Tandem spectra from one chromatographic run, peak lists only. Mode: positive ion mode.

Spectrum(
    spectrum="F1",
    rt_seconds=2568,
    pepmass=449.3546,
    mz=np.array([309.1917, 142.0431, 308.1241, 141.0512, 291.1790, 290.1295, 431.3814, 393.0298, 307.1756, 289.1274, 143.1107, 149.0312, 167.0592, 150.0002, 413.4353, 389.3173, 404.3845, 391.3017, 154.8588, 365.2119, 403.3792, 298.0628]),
    relInt=np.array([100, 74, 74, 68, 58, 42, 36, 24, 24, 23, 9, 7, 7, 7, 7, 6, 5, 5, 4, 4, 4, 4])
)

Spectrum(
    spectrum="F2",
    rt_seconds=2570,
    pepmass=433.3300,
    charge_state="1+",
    mz=np.array([320.8655, 322.8914, 275.0763, 289.1183, 141.0797, 148.9820, 127.0860, 307.1992, 318.8546, 433.3268, 210.9640, 293.1702, 415.3256, 416.3277, 208.9303, 99.0864, 322.0388, 377.2230, 287.9745, 207.9352, 287.0719, 350.3662]),
    relInt=np.array([100, 87, 74, 74, 40, 28, 19, 15, 15, 12, 9, 9, 9, 8, 8, 7, 6, 4, 4, 3, 2, 2])
)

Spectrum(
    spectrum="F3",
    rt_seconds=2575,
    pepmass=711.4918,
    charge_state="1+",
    mz=np.array([263.1494, 530.5319, 262.2465, 547.6023, 531.5577, 548.4989, 692.5857, 529.5262, 613.4982, 265.2066, 624.0217, 587.5516, 516.4769, 693.4762, 293.0963, 575.5222, 567.2167, 442.2005, 321.3473, 467.2798, 647.0317, 689.2820]),
    relInt=np.array([100, 82, 60, 57, 50, 43, 41, 39, 27, 24, 24, 19, 17, 17, 16, 15, 14, 14, 12, 11, 11, 10])
)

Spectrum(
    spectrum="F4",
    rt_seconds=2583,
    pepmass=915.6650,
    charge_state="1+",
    mz=np.array([469.4777, 829.5372, 897.5356, 830.6833, 730.5232, 505.2487, 731.5769, 828.7726, 856.5210, 729.6173, 852.9186, 586.2253, 564.3086, 587.4351, 792.6080, 624.5734, 659.0685, 655.5629, 592.5566, 748.6428, 637.2754, 857.5673]),
    relInt=np.array([100, 35, 26, 21, 19, 16, 15, 14, 11, 10, 9, 9, 9, 8, 8, 8, 7, 7, 6, 6, 5, 5])
)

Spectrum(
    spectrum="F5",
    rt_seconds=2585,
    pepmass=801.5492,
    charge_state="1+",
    mz=np.array([783.8267, 742.7433, 504.5004, 184.1017, 497.4147, 560.3617, 473.4744, 758.1129, 707.6191, 367.3269, 669.4529, 743.7910, 518.2113, 165.1818, 632.5123, 672.4453, 759.5485, 782.8163, 660.4800, 219.1504, 728.5862, 227.1826]),
    relInt=np.array([100, 66, 53, 51, 49, 45, 41, 37, 35, 34, 33, 30, 25, 23, 22, 22, 22, 21, 20, 16, 12, 11])
)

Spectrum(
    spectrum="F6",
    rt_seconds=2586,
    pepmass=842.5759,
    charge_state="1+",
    mz=np.array([622.4532, 824.7252, 662.5532, 806.5924, 657.6527, 183.9922, 524.3571, 782.7888, 783.6550, 744.6650, 799.7491, 775.7936, 506.4717, 755.8101, 636.6017, 825.7546, 486.3547, 218.0267, 807.5457, 515.1917, 625.4958, 510.3563]),
    relInt=np.array([100, 50, 30, 20, 14, 10, 9, 6, 6, 5, 4, 4, 4, 4, 3, 3, 3, 3, 3, 3, 3, 3])
)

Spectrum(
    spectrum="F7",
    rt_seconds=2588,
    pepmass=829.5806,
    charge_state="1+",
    mz=np.array([184.0730, 219.1738, 185.0767, 688.4995, 124.9994, 742.4290, 763.7932, 204.1526, 369.1587, 271.1596, 268.0144, 752.5198, 331.9969, 745.0956, 615.3072, 155.9941]),
    relInt=np.array([100, 70, 12, 8, 8, 2, 2, 2, 2, 2, 2, 2, 2, 2, 2, 2])
)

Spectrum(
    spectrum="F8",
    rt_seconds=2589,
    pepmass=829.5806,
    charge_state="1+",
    mz=np.array([688.3633, 786.4609, 219.1672, 811.7531, 184.0504, 749.4778, 742.4662, 770.4108, 793.6362, 752.6316, 812.5524, 743.7220, 203.0767, 545.8368, 771.7338, 681.4734, 689.4742, 731.5516, 610.9865, 645.5091, 769.5730, 767.8585]),
    relInt=np.array([100, 97, 92, 77, 71, 69, 53, 53, 33, 30, 23, 18, 16, 14, 14, 13, 12, 12, 12, 12, 11, 11])
)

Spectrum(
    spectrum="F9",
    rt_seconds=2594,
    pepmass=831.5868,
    mz=np.array([646.4840, 744.4926, 624.5457, 813.5903, 733.6154, 645.5513, 207.9456, 664.6046, 623.6085, 743.5157, 770.1416, 402.2169, 403.0308, 283.0565, 729.7937, 663.5922, 440.4515, 690.5619, 788.4886, 429.3609]),
    relInt=np.array([100, 44, 25, 15, 15, 12, 12, 6, 4, 4, 2, 2, 1, 1, 1, 1, 1, 1, 1, 1])
)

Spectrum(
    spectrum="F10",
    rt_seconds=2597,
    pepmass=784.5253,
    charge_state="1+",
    mz=np.array([184.0730, 219.1739, 220.1773, 203.1425, 260.1644, 686.4307, 163.1116, 204.1462, 436.3363, 347.1780, 437.3355, 346.1774, 207.9970, 682.8336, 261.1675, 359.4420, 274.7811, 280.0002, 98.0063, 389.9822, 757.7786, 110.9896]),
    relInt=np.array([100, 51, 25, 14, 12, 10, 9, 7, 6, 6, 6, 5, 4, 4, 4, 3, 3, 3, 3, 3, 3, 3])
)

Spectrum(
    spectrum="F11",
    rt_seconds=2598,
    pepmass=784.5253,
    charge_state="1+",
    mz=np.array([769.5061, 405.2835, 437.3324, 184.0026, 519.3707, 741.5631, 631.5529, 487.2281, 577.6147, 755.2629, 473.5472, 688.8160, 241.1563, 643.5493, 766.2983, 459.2072, 565.3029, 568.3713, 728.5756, 525.5648, 185.0206]),
    relInt=np.array([100, 80, 76, 50, 39, 35, 32, 31, 27, 26, 26, 25, 25, 23, 21, 10, 9, 9, 8, 6, 5])
)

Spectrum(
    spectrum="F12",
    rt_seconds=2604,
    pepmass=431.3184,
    mz=np.array([414.2460, 348.3027, 205.9637, 341.3294, 415.4075, 170.0108, 283.3500, 203.9474, 226.2020, 342.0300, 380.3879]),
    relInt=np.array([100, 50, 29, 12, 9, 8, 6, 5, 5, 4, 3])
)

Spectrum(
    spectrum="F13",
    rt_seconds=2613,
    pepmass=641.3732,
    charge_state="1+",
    mz=np.array([623.4847, 195.0021, 578.4986, 341.2850, 565.3901, 267.2530, 624.5446, 581.3430, 503.3813, 395.3643, 419.1694, 579.3550, 547.3661, 372.9836, 452.4514, 605.4384, 542.6385, 312.2843, 354.8273, 564.4592, 567.3478, 583.3849]),
    relInt=np.array([100, 74, 46, 34, 17, 16, 14, 13, 12, 11, 11, 9, 9, 8, 8, 8, 7, 7, 7, 7, 7, 6])
)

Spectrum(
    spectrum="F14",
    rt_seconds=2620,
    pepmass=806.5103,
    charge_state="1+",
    mz=np.array([589.3091, 588.3515, 370.1442, 371.1373, 241.0777, 242.1521, 589.9202, 666.5568]),
    relInt=np.array([100, 56, 49, 27, 8, 4, 3, 3])
)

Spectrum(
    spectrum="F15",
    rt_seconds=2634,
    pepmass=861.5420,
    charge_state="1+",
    mz=np.array([601.5376, 763.4749, 599.5752, 600.5697, 721.5334, 843.8075, 676.5765, 270.1686, 313.3250, 343.1436, 669.5283, 604.4076, 803.4575, 530.2655, 450.1929, 665.5612, 557.0217, 815.2104, 666.6877, 619.5157, 805.4242, 476.8871]),
    relInt=np.array([100, 90, 39, 37, 20, 12, 7, 6, 5, 4, 3, 3, 2, 2, 2, 2, 2, 2, 2, 2, 2, 2])
)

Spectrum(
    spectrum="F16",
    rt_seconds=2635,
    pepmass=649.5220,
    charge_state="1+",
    mz=np.array([339.2303, 649.5130, 265.1628, 367.2386, 341.2659, 321.2802, 199.0397, 239.1398, 159.0431, 181.1215, 223.1862, 185.0672, 157.0016, 213.1127, 197.2051, 225.1725, 211.0658, 201.1440, 168.9950, 140.9836, 183.0921, 209.0657]),
    relInt=np.array([100, 34, 33, 19, 19, 19, 19, 14, 14, 12, 12, 12, 12, 12, 11, 11, 11, 10, 10, 10, 9, 9])
)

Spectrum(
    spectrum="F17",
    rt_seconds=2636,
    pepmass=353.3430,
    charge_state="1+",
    mz=np.array([299.3362, 281.2408, 279.2467, 125.0412, 223.2220, 335.3672, 326.3777, 172.1887, 300.1137, 181.1378, 137.0350, 336.3290, 239.2822, 213.1344, 236.2090, 135.1305, 263.1273, 209.1212, 339.3637, 163.0487, 219.2334, 147.0399]),
    relInt=np.array([100, 11, 8, 5, 4, 4, 4, 3, 3, 3, 3, 3, 3, 2, 2, 2, 2, 2, 2, 2, 1, 1])
)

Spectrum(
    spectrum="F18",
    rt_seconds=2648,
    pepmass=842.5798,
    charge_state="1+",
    mz=np.array([824.5492, 657.5577, 624.9205, 625.6545, 184.0012, 287.1746, 825.6147, 313.2706, 449.3286, 537.2014, 220.0037, 810.4635, 780.7224, 812.3497, 288.2727, 604.1727, 544.8302, 622.6311, 787.6190, 269.2088, 782.5642, 603.2053]),
    relInt=np.array([100, 71, 42, 40, 34, 29, 26, 25, 25, 24, 24, 22, 22, 22, 20, 20, 19, 18, 18, 17, 16, 16])
)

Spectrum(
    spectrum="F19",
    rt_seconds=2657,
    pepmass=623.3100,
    mz=np.array([313.2548, 367.2178, 199.0826, 185.1375, 239.1307, 311.2905, 297.2978, 606.3345, 201.1368, 159.1432, 183.0956, 171.1549, 225.2220, 211.1160, 169.1894, 167.1176, 253.1444, 241.2372, 267.2470, 187.1177, 145.1129, 173.0704]),
    relInt=np.array([100, 21, 13, 13, 12, 12, 10, 10, 10, 10, 10, 10, 8, 8, 8, 7, 7, 7, 6, 6, 6, 6])
)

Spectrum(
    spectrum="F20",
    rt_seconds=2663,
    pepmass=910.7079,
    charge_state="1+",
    mz=np.array([725.6549, 650.6561, 723.6008, 724.4857, 807.5220, 823.5587, 865.5546, 622.4338, 701.6091, 852.5223, 584.4857, 597.9445, 755.3929, 615.4210, 616.3491, 711.3538, 549.4813, 489.3709, 789.5415, 340.2591, 878.5104, 841.2153]),
    relInt=np.array([100, 37, 19, 19, 14, 11, 9, 7, 7, 6, 6, 6, 5, 5, 5, 5, 5, 4, 4, 4, 4, 4])
)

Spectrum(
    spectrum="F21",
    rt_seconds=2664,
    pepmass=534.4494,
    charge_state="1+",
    mz=np.array([517.5728, 516.3675, 525.9518, 479.2767, 421.3438, 226.0896, 377.4628, 457.3289, 170.1509, 311.1994, 295.2455, 502.2190, 463.4403, 137.0279, 243.1391, 241.1863, 489.3658, 210.7568]),
    relInt=np.array([100, 82, 51, 44, 31, 27, 22, 20, 20, 18, 17, 14, 14, 13, 11, 10, 8, 7])
)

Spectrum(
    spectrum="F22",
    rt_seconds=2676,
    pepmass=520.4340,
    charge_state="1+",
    mz=np.array([502.4782, 503.4641, 475.3468, 460.3685, 459.2401, 356.0932, 485.4306, 436.7363, 306.0863, 505.9738, 476.6515, 266.3360, 180.0417, 397.4155, 404.7023, 314.2442, 163.0302, 437.4227, 464.4138, 378.8239]),
    relInt=np.array([100, 77, 24, 16, 16, 14, 13, 12, 12, 11, 11, 11, 11, 10, 8, 7, 6, 5, 4, 3])
)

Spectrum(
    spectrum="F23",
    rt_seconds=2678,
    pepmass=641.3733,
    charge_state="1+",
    mz=np.array([341.3453, 578.4128, 575.6923, 623.3499, 203.0855, 313.2856, 347.2032, 283.0915, 311.2148, 512.7800, 195.0942, 379.0364]),
    relInt=np.array([100, 17, 14, 11, 10, 10, 8, 8, 6, 5, 4, 2])
)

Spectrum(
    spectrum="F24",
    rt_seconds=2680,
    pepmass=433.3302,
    mz=np.array([320.8885, 397.4097, 323.1018, 350.4233, 416.3918, 322.3340, 289.2706, 421.3719, 376.3746, 275.1341, 167.1142, 161.0372, 369.2860, 324.2800, 273.1711, 287.2670, 209.0476, 303.1054, 311.1121, 123.1548, 361.1917, 306.0294]),
    relInt=np.array([100, 62, 59, 45, 43, 31, 31, 17, 13, 13, 13, 10, 10, 9, 9, 8, 7, 6, 6, 6, 5, 5])
)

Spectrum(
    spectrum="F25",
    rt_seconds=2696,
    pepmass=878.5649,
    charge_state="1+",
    mz=np.array([791.4838, 184.0670, 792.4314, 790.5485, 568.3634, 509.3048]),
    relInt=np.array([100, 65, 12, 3, 2, 2])
)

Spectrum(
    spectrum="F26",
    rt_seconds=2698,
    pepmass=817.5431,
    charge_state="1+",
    mz=np.array([744.5797, 219.1389, 650.7836, 398.3392, 576.3077, 203.1059, 205.9967, 531.5051, 598.3226, 413.2848, 774.3428, 688.5549, 797.2094, 645.5895, 344.2700, 799.8005, 220.0731, 478.3179, 632.4998, 628.7428, 178.9778, 479.2671]),
    relInt=np.array([100, 94, 52, 48, 43, 35, 32, 29, 26, 26, 24, 24, 20, 19, 17, 16, 16, 14, 14, 11, 8, 7])
)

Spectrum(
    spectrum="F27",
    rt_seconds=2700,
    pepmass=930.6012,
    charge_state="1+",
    mz=np.array([286.8993, 625.5099, 287.9634, 666.5275, 648.4177, 912.8728, 647.2384, 626.1244, 843.5813, 485.4212, 688.4889, 268.9804, 745.4657, 768.6315, 778.6755, 486.1473]),
    relInt=np.array([100, 36, 10, 9, 5, 4, 4, 4, 3, 2, 2, 2, 1, 1, 1, 1])
)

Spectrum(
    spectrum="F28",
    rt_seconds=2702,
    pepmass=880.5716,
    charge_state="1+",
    mz=np.array([183.9429, 185.0357, 793.4752, 186.0972, 695.5599, 552.3544, 568.4558, 570.4225, 569.4364, 551.4750, 792.6392, 839.2964, 834.7975, 800.3507]),
    relInt=np.array([100, 22, 12, 10, 6, 4, 3, 3, 3, 3, 2, 2, 1, 1])
)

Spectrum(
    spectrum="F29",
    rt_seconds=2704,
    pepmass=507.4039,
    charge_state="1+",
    mz=np.array([489.4750, 447.7633, 341.3413, 365.1020, 398.9000, 277.1331, 395.1154, 351.7778, 471.6630, 417.8070, 143.1679, 350.9295]),
    relInt=np.array([100, 14, 13, 13, 11, 10, 9, 7, 7, 5, 4, 4])
)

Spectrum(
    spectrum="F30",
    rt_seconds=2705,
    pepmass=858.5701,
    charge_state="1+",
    mz=np.array([207.9978, 673.5087, 184.0731, 120.9661, 651.5253, 209.0024, 210.0018, 672.5067, 841.3179, 110.0211, 109.1010, 837.6050, 371.3837, 106.8509, 260.1443, 473.5771, 608.7744, 177.0637, 96.9389, 225.2428]),
    relInt=np.array([100, 39, 19, 16, 14, 9, 8, 4, 3, 3, 3, 3, 3, 3, 3, 3, 2, 2, 2, 2])
)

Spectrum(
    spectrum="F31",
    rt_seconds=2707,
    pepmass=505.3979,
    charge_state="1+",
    mz=np.array([487.4709, 460.3410, 488.3088, 469.2166, 431.4543, 365.2971, 458.5428, 489.1273, 445.2087, 233.0101, 283.7574, 451.3070, 459.3542, 184.1308]),
    relInt=np.array([100, 97, 35, 18, 15, 13, 11, 7, 6, 5, 4, 4, 3, 3])
)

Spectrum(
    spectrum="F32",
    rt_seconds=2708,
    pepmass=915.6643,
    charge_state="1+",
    mz=np.array([857.8789, 266.1646, 897.4323, 658.3823, 332.1215, 367.0937, 873.3480, 707.4257]),
    relInt=np.array([100, 48, 45, 39, 28, 24, 19, 10])
)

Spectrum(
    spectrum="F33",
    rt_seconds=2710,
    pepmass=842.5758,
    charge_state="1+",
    mz=np.array([718.4735, 719.5675, 518.9263, 503.1586, 262.3253, 815.4844, 618.5571, 652.4626, 397.8987]),
    relInt=np.array([100, 13, 13, 7, 6, 4, 3, 2, 2])
)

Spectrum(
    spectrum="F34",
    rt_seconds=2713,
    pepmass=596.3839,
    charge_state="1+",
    mz=np.array([439.2034, 495.2656, 551.3285, 383.1405]),
    relInt=np.array([100, 61, 13, 10])
)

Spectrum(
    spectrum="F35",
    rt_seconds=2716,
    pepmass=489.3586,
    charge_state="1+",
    mz=np.array([472.3219, 471.3690, 350.3282, 406.2548, 473.3530, 388.3221, 208.0466, 206.0081, 436.3373, 351.3541, 179.0936, 220.0862, 453.4442, 294.2488, 170.0689, 191.0016, 184.0523]),
    relInt=np.array([100, 72, 37, 24, 8, 6, 5, 4, 3, 2, 2, 2, 2, 1, 1, 1, 1])
)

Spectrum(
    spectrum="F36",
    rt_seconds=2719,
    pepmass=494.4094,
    mz=np.array([439.2612, 476.4370, 449.4744, 434.3298, 382.2912, 204.1474, 187.0054, 477.5806, 420.3206, 238.1036, 153.0166, 225.2028, 393.2638, 456.2352, 422.4581, 450.3153, 210.1865]),
    relInt=np.array([100, 51, 23, 18, 11, 10, 9, 9, 7, 6, 6, 5, 5, 5, 4, 3, 3])
)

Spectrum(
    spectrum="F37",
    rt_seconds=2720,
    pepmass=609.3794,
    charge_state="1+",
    mz=np.array([591.4761, 553.3895, 357.0936, 259.0982, 584.9109, 250.9090]),
    relInt=np.array([100, 75, 23, 10, 8, 4])
)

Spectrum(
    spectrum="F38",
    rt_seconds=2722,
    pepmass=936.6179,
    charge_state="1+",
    mz=np.array([878.9369, 918.7271, 850.9775, 919.7297, 894.7133, 795.7616, 909.0326, 443.2908, 751.6022, 665.6189, 519.5379, 889.6699, 373.7024, 904.9200, 841.9441, 892.6338, 649.3116, 313.8853, 860.9451, 906.5249, 742.4956, 794.5314]),
    relInt=np.array([100, 88, 57, 46, 34, 32, 31, 29, 26, 25, 21, 21, 21, 21, 21, 20, 19, 18, 17, 17, 16, 16])
)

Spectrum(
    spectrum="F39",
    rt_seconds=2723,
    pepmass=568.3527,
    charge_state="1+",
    mz=np.array([428.0764, 549.3112, 421.3466, 428.8975, 269.9337, 551.3516, 422.7210, 505.6755, 550.4288, 186.0623, 436.3372, 340.2632, 213.0327, 555.0618, 205.1454, 523.5055, 492.6687, 369.3271, 225.1704, 227.1198, 184.0747, 288.2165]),
    relInt=np.array([100, 50, 39, 29, 27, 26, 19, 17, 13, 13, 13, 13, 13, 11, 10, 10, 8, 8, 8, 7, 6, 5])
)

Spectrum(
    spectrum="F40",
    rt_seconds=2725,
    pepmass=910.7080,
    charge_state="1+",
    mz=np.array([650.5372, 725.5718, 648.6139, 649.5545, 283.0408, 647.8055, 628.6339, 284.1216, 284.9676, 892.6798, 851.3905, 727.5695, 627.7200, 651.4221, 812.5916, 591.4276, 665.7180, 866.9424, 626.5778, 728.3920, 668.5732, 659.6006]),
    relInt=np.array([100, 77, 67, 57, 31, 15, 14, 14, 13, 12, 10, 10, 9, 9, 7, 5, 4, 4, 4, 4, 4, 3])
)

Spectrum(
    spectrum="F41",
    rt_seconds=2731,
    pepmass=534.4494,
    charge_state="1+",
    mz=np.array([516.5491, 517.5527, 479.3083, 406.4893, 335.0954, 194.1570, 489.3792, 184.1486, 311.0890, 351.3723, 475.4166, 423.1923, 316.3010, 362.3683, 439.4261, 252.2955, 264.2681, 223.1301, 261.1216, 436.1629, 396.4059, 514.4129]),
    relInt=np.array([100, 85, 23, 16, 15, 15, 13, 12, 11, 10, 10, 8, 8, 8, 8, 7, 6, 4, 4, 3, 3, 3])
)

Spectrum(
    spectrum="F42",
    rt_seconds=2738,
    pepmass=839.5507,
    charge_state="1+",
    mz=np.array([821.6329, 656.3463, 780.5178, 703.6169, 505.1042, 626.3639, 741.6974, 355.2054, 765.5043, 739.7686, 788.5493, 678.9038, 570.4569, 385.2101, 628.7561, 680.6178, 542.1459, 223.0010, 454.9016, 183.8802, 779.6157, 358.0877]),
    relInt=np.array([100, 41, 36, 27, 26, 21, 21, 20, 19, 19, 17, 16, 16, 16, 16, 14, 14, 14, 13, 13, 13, 11])
)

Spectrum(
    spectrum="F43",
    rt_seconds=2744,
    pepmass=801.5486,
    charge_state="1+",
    mz=np.array([801.5469, 783.6567, 742.4749, 608.3339, 528.3772, 616.4059, 447.2876, 758.3899, 797.4380, 503.4839, 325.1051, 322.3763, 713.4484, 784.9225, 745.3839, 770.6749, 425.1760, 253.0460, 716.4645, 741.4408, 582.1765, 680.7667]),
    relInt=np.array([100, 66, 26, 18, 17, 14, 14, 12, 11, 10, 9, 9, 8, 8, 8, 7, 6, 6, 6, 5, 5, 4])
)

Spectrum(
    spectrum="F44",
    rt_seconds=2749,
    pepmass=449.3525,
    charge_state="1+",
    mz=np.array([290.1394, 291.1147, 141.0515, 142.0904, 289.1793, 431.4480, 309.1398, 313.3300, 143.1166, 99.1108, 308.1981, 148.9873, 307.1378, 404.3850, 433.3156, 432.5271, 413.3597, 305.2785, 287.9354, 239.1255, 353.2986, 293.3275]),
    relInt=np.array([100, 85, 54, 41, 38, 29, 24, 21, 18, 17, 12, 9, 6, 6, 6, 5, 4, 3, 3, 3, 3, 3])
)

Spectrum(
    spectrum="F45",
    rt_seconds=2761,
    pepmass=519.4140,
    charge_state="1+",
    mz=np.array([501.3502, 502.4169, 474.4320, 477.4002, 461.4012, 473.4720, 459.4657, 447.3981, 235.1701, 387.2137, 485.2073, 483.4774, 487.5060, 475.2746, 463.4008, 393.4641, 492.1952, 462.5324, 510.8987, 503.2703, 287.2658, 410.6656]),
    relInt=np.array([100, 47, 43, 30, 27, 24, 19, 18, 13, 11, 11, 11, 11, 11, 10, 9, 8, 8, 8, 7, 7, 7])
)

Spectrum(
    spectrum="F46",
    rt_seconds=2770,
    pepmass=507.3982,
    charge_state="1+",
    mz=np.array([462.3327, 489.4173, 461.4220, 490.3600, 477.3774, 435.4335, 463.0133, 471.6577, 223.0632, 465.5101, 433.3245, 448.9258, 225.0972, 445.0145, 307.1933, 378.3190, 399.4404, 417.7094, 253.1386, 423.0283, 419.1978]),
    relInt=np.array([100, 23, 17, 7, 5, 4, 3, 3, 3, 3, 2, 2, 2, 2, 2, 2, 1, 1, 1, 1, 1])
)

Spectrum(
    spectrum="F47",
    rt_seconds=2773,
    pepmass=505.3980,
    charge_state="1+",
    mz=np.array([460.3269, 487.4080, 488.5076, 423.8641, 407.2606, 473.4383, 287.1010, 436.3049, 369.1796, 475.1831, 228.1732, 397.4355, 390.0821, 107.0745, 434.5345, 377.1058, 237.0896, 406.2493, 409.3334, 372.3906, 362.2888, 299.1798]),
    relInt=np.array([100, 76, 41, 21, 19, 17, 11, 10, 10, 10, 9, 9, 9, 9, 7, 7, 7, 7, 6, 6, 6, 5])
)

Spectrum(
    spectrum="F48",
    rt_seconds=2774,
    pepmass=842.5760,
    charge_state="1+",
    mz=np.array([184.0730, 198.9738, 207.9977, 510.2049, 514.2476, 173.1296, 509.2078, 638.0186, 513.2353, 330.1996, 454.2876, 236.0375, 539.3395, 665.1323, 673.9575, 234.0055, 454.2331]),
    relInt=np.array([100, 79, 22, 17, 15, 11, 11, 9, 9, 8, 8, 8, 8, 8, 8, 7, 7])
)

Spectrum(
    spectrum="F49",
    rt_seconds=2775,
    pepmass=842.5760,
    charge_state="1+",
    mz=np.array([783.5040, 625.6580, 824.7063, 198.9674, 757.5719, 657.5911, 784.5033, 718.6182, 799.5931, 785.9962, 701.6727, 659.5061, 538.3645, 825.8617, 184.1454, 626.5924, 755.8778, 814.3842, 603.6010, 646.7124, 399.2376, 586.3724]),
    relInt=np.array([100, 36, 25, 16, 15, 12, 10, 8, 8, 7, 7, 7, 7, 7, 7, 6, 6, 5, 5, 5, 5, 5])
)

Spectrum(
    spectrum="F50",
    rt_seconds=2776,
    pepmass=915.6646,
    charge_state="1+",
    mz=np.array([469.3484, 829.5275, 897.5942, 770.5432, 730.5250, 612.3595, 828.6660, 771.3854, 731.8712, 855.6517, 783.8842, 857.7228, 731.2371, 827.5144, 286.9227, 634.2165, 283.0051, 835.9113, 775.4990, 673.9921, 841.4293, 633.3816]),
    relInt=np.array([100, 48, 33, 15, 15, 15, 12, 10, 9, 8, 7, 7, 7, 5, 5, 5, 4, 4, 4, 4, 4, 4])
)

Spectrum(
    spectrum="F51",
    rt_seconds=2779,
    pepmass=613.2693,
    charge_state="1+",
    mz=np.array([327.1947, 469.4047, 526.2229, 595.5669, 434.8129, 519.5005, 528.4630, 476.0338, 342.2805, 443.2659, 523.6219, 243.0937]),
    relInt=np.array([100, 63, 44, 38, 35, 34, 34, 26, 21, 18, 14, 8])
)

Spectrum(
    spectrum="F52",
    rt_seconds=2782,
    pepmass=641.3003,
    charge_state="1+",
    mz=np.array([623.6688, 622.5101, 554.1724, 635.2513, 439.3824, 214.9745, 341.3279, 329.1252, 580.3391, 357.1816, 633.2212, 477.2931, 597.1757, 515.5426, 428.3664, 463.1951, 567.7480, 331.2055, 301.0546]),
    relInt=np.array([100, 62, 61, 54, 50, 47, 45, 44, 39, 33, 32, 30, 30, 29, 28, 26, 25, 17, 15])
)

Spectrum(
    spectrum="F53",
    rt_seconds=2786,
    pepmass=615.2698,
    mz=np.array([598.1354, 239.2287, 341.9738, 570.3956, 240.2554, 241.2509, 596.7188, 340.0093, 341.1398, 598.7589, 221.2694, 495.6887, 357.1616, 599.4822, 484.5830]),
    relInt=np.array([100, 26, 11, 6, 6, 6, 5, 5, 4, 4, 2, 2, 1, 1, 1])
)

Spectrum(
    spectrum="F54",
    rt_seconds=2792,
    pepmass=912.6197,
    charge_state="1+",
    mz=np.array([727.6281, 853.5547, 827.6586, 652.5643, 286.9556, 825.3990, 729.5557, 297.3057, 894.7747, 577.5109, 630.3151, 876.7111, 528.5344, 826.1327, 791.6451, 852.5070, 814.6652, 738.0559, 524.4105, 854.4775, 439.3486, 869.7380]),
    relInt=np.array([100, 96, 80, 62, 61, 56, 40, 33, 29, 24, 21, 21, 17, 15, 14, 14, 14, 14, 12, 11, 11, 11])
)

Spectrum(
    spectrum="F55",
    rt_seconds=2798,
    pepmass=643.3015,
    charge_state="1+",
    mz=np.array([583.7463, 341.3773, 411.2808, 187.2341, 437.2071, 611.6597, 582.9001, 307.1611, 511.4964, 443.2581, 626.5324, 400.3588, 579.5845, 405.1717, 546.7308, 624.4949]),
    relInt=np.array([100, 57, 43, 43, 41, 38, 34, 30, 26, 26, 25, 22, 17, 13, 12, 9])
)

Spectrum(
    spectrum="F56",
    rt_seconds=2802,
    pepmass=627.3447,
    mz=np.array([340.2667, 341.2568, 339.2962, 342.3272, 343.3270, 269.1613, 270.2400, 203.2286, 242.1696, 267.3338, 344.3815, 564.5806, 610.5018, 266.1537, 204.2047, 259.3255, 553.4323, 395.3784, 241.1252, 271.2284, 287.2309, 165.1891]),
    relInt=np.array([100, 78, 51, 15, 12, 7, 5, 5, 3, 3, 3, 2, 2, 2, 2, 2, 2, 2, 2, 2, 2, 2])
)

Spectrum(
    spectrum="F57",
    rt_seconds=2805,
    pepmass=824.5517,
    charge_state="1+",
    mz=np.array([824.5631, 386.1237, 765.6290, 183.9648, 683.6460, 768.4963, 788.3193, 726.5391, 737.5527, 606.3871, 605.4760, 464.3521, 637.3528, 603.5456, 762.2911, 767.3815, 645.1306, 779.5408, 781.4584, 536.1895, 639.5587, 678.2189]),
    relInt=np.array([100, 43, 41, 40, 38, 29, 28, 27, 26, 25, 24, 22, 22, 21, 18, 16, 15, 14, 13, 13, 12, 9])
)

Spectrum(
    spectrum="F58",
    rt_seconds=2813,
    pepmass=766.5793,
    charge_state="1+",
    mz=np.array([625.5382, 341.2886, 748.5901, 749.6284]),
    relInt=np.array([100, 9, 7, 6])
)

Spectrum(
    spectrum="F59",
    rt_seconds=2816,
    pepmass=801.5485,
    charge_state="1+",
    mz=np.array([783.8265, 661.2961, 548.2768, 765.0941, 758.5481, 743.7130, 745.3966, 442.2823, 634.7845, 619.4669, 243.2985, 520.3844, 513.6157, 517.4010, 660.4523, 407.3011, 184.0377, 490.4365, 629.4643, 435.1392, 300.1447]),
    relInt=np.array([100, 74, 58, 53, 52, 51, 47, 46, 45, 41, 38, 36, 34, 32, 29, 28, 19, 17, 15, 15, 10])
)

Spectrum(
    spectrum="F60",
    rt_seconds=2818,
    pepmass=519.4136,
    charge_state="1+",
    mz=np.array([519.4063, 501.4489, 502.3703, 447.3484, 487.3391, 483.5155, 264.2650, 235.0511, 474.4575, 492.5881, 461.2519, 349.3964, 149.0346, 503.6146, 463.5305, 467.3181, 310.3027, 299.0960, 438.3975, 277.0193, 294.3515, 338.2064]),
    relInt=np.array([100, 11, 5, 4, 4, 2, 2, 2, 2, 1, 1, 1, 1, 1, 1, 1, 1, 1, 1, 1, 1, 1])
)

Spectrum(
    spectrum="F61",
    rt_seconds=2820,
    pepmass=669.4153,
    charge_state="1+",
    mz=np.array([651.4413, 652.5324, 653.1698, 329.3372, 572.1492, 573.8140, 564.5848, 537.5711, 612.5389, 273.2777, 661.1104, 613.5709, 367.1738, 382.4236, 624.4294, 532.3190, 623.3988, 267.1272, 184.1785, 606.8542, 589.5195, 517.0724]),
    relInt=np.array([100, 97, 62, 39, 38, 34, 34, 32, 21, 20, 20, 19, 18, 18, 18, 17, 17, 16, 15, 14, 8, 6])
)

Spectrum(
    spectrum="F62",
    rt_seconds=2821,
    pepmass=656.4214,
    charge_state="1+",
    mz=np.array([499.2389, 555.3020, 611.3647, 443.1768]),
    relInt=np.array([100, 65, 14, 5])
)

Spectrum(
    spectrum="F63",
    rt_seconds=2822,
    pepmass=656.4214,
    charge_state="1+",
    mz=np.array([611.4579, 612.5723, 285.2945, 311.2046, 581.5020, 600.3608, 560.4302, 639.7150, 638.5071, 299.2740]),
    relInt=np.array([100, 3, 3, 3, 3, 3, 2, 2, 2, 1])
)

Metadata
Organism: Mus musculus
MS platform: LTQ Orbitrap Velos
Preparation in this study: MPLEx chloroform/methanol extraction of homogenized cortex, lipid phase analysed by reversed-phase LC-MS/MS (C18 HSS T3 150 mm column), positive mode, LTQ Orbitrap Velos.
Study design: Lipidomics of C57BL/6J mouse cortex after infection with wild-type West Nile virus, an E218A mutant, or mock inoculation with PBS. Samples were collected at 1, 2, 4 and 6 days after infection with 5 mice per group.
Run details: material: brain cortex; extract: MPLEx chloroform/methanol, lipid phase; time: 6 days; method: LC-MS/MS lipidomics, positive mode, C18 150 mm; strain: C57BL/6J; treatment: West Nile virus E218A mutant
Study: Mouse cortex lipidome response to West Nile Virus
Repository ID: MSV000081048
